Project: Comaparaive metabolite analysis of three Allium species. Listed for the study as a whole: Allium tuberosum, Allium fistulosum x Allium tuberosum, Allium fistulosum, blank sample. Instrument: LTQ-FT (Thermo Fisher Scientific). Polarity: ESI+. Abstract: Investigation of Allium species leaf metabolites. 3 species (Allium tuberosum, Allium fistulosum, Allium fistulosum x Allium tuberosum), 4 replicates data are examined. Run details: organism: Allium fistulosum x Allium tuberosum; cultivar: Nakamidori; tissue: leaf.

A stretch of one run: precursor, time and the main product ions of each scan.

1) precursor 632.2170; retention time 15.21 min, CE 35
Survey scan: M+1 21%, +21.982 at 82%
346.8275/6, 407.0804/12, 443.9211/6, 469.2269/11, 470.2620/6, 503.0605/5, 505.1255/5, 516.0858/11, 533.5714/5, 549.1115/7, 553.4313/20, 558.3182/100, 559.2943/59, 587.1210/6, 596.0645/12, 609.8584/7, 613.9410/33, 616.1434/6

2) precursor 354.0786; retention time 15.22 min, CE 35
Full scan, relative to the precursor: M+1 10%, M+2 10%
130.0668/3, 177.0594/7, 207.9927/12, 224.9952/100, 279.0011/10

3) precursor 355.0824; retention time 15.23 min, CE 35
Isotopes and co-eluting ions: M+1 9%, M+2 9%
177.0233/9, 178.0307/6, 207.9138/11, 208.9498/10, 225.0455/100, 226.0534/92, 279.0214/6, 280.0834/13, 337.1003/3

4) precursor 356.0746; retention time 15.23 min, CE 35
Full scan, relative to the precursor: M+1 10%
130.1214/5, 177.0540/8, 179.1378/4, 208.0057/4, 209.0375/6, 210.0372/12, 225.0728/39, 226.1040/51, 227.0525/100, 280.0850/6, 281.1182/11, 338.0045/3

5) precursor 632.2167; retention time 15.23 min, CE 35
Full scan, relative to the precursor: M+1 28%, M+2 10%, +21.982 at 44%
336.0404/6, 353.9749/7, 403.9209/6, 407.3834/23, 427.0381/7, 457.3694/5, 477.7215/6, 502.9352/13, 515.9118/8, 556.2747/7, 558.4057/100, 559.0464/32, 559.9299/8, 588.8870/9, 597.3217/5, 609.6130/12, 613.3353/6, 614.2563/19

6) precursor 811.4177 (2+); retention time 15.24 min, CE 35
665.7755/7, 666.5109/7, 680.0960/46, 681.0269/9, 722.3824/7, 723.1221/7, 736.6111/100, 737.4824/16, 787.8547/12, 788.6384/12, 793.2197/6, 801.6883/6, 1065.5044/7, 1066.5818/4, 1164.5712/15, 1165.5759/8, 1221.6030/6, 1222.5811/4

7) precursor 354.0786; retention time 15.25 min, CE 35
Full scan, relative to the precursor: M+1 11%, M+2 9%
177.0924/7, 207.9567/11, 224.9730/100, 278.9932/10

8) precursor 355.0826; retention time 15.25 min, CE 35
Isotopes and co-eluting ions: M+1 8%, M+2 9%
130.1228/4, 177.0594/9, 178.1329/4, 207.9461/12, 209.0005/9, 224.9972/100, 226.0123/89, 279.0850/8, 280.1343/12

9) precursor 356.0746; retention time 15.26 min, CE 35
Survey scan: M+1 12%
130.0428/4, 177.0931/7, 179.0947/4, 209.0840/4, 210.0318/11, 225.0879/31, 226.1019/40, 227.0318/100, 280.1164/4, 281.0617/11

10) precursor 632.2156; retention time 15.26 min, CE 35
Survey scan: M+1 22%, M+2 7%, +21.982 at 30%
316.0290/4, 408.0591/5, 440.3506/3, 508.9702/4, 515.8450/5, 539.4841/3, 558.6111/100, 559.2439/20, 588.0875/3, 596.1195/5, 613.3561/5, 614.2209/14, 620.0643/3

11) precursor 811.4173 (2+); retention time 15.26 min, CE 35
666.0276/12, 680.0633/47, 681.0359/11, 722.6590/11, 727.6830/5, 736.6268/100, 737.5214/25, 787.8807/13, 788.6806/11, 793.1406/8, 793.8879/4, 801.5850/5, 1065.5156/8, 1066.5203/4, 1164.5422/16, 1165.5247/10, 1221.6047/6, 1222.5264/4

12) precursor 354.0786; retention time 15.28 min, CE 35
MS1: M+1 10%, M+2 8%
130.1427/3, 177.0430/7, 207.9594/13, 225.0015/100, 279.1069/11
